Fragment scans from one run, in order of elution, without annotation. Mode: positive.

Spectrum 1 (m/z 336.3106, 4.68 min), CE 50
strong (>30%): 64.889 89.936 130.105 314.048

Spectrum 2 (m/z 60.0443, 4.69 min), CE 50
strong (>30%): 43.018 60.044

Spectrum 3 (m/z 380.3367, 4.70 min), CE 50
strong (>30%): 67.101 89.060 94.732 327.792

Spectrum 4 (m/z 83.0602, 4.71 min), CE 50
strong (>30%): 42.034
medium (5-30%): 83.060

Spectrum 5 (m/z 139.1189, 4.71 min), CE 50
strong (>30%): 92.110
medium (5-30%): 46.064 47.053 93.045 121.040

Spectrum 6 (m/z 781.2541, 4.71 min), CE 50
strong (>30%): 497.142 498.151 557.164 616.178
medium (5-30%): 250.910 329.355 390.274 483.122

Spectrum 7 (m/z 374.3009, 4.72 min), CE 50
strong (>30%): 69.422 86.921 243.690

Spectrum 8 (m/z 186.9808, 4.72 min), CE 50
strong (>30%): 49.640 55.133 118.967 119.975 121.920

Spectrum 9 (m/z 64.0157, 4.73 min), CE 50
strong (>30%): 41.180 41.275 42.900 45.220

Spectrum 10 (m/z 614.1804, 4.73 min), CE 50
strong (>30%): 495.149 496.158 555.167 614.179
medium (5-30%): 110.881 304.263

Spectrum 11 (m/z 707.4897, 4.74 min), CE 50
strong (>30%): 103.393 116.336 155.679 249.452 354.285

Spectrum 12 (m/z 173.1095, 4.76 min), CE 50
strong (>30%): 126.101 127.105
medium (5-30%): 94.011 110.078

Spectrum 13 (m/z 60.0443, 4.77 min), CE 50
strong (>30%): 43.018 60.044

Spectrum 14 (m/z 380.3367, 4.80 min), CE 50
strong (>30%): 65.895 75.887 144.130 280.861

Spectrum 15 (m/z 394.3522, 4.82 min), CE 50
strong (>30%): 52.110 62.058 74.495 100.659 137.720 365.275

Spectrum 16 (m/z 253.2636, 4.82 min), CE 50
strong (>30%): 253.264
medium (5-30%): 54.935 85.076 209.062

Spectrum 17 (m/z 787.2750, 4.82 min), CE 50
strong (>30%): 497.144 498.153 557.166 616.176
medium (5-30%): 132.162 341.698

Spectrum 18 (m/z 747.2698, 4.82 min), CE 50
strong (>30%): 129.116 497.138 498.151 557.165 616.175

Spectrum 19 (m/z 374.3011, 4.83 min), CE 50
strong (>30%): 70.987 74.473 113.317

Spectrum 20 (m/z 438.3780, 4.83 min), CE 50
strong (>30%): 89.060 133.087 160.046 344.297

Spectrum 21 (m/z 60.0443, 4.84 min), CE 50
strong (>30%): 43.018 60.044

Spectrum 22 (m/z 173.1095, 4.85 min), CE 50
strong (>30%): 126.101 127.105
medium (5-30%): 99.091 110.077

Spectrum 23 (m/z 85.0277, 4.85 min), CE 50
strong (>30%): 85.028
medium (5-30%): 51.262 57.034 57.986 68.672

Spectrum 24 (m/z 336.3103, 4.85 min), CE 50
strong (>30%): 74.214 127.912 143.340 200.207 210.682

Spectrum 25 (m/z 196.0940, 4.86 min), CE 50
strong (>30%): 47.298 56.709 60.739 63.358 100.860 131.660

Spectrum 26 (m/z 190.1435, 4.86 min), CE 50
strong (>30%): 50.018 57.075 61.062 126.954 129.883 132.975 153.117 154.851 171.144 184.036

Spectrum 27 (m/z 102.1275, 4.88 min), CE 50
strong (>30%): 102.128
medium (5-30%): 65.203 74.096 74.111

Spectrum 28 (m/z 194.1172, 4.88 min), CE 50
strong (>30%): 107.049 135.044 194.117
medium (5-30%): 77.016 152.049

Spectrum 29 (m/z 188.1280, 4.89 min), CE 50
strong (>30%): 44.708 55.229 62.293 94.779 105.228 130.147 188.130

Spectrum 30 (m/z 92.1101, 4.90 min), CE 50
strong (>30%): 46.064 47.053 92.110
medium (5-30%): 70.957

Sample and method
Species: Homo sapiens (uninfected)
Mass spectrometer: Thermo Orbitrap Exploris 240
Material: red blood cells
Health: uninfected
Time: 12 h
Dose: 41 µM
Sample: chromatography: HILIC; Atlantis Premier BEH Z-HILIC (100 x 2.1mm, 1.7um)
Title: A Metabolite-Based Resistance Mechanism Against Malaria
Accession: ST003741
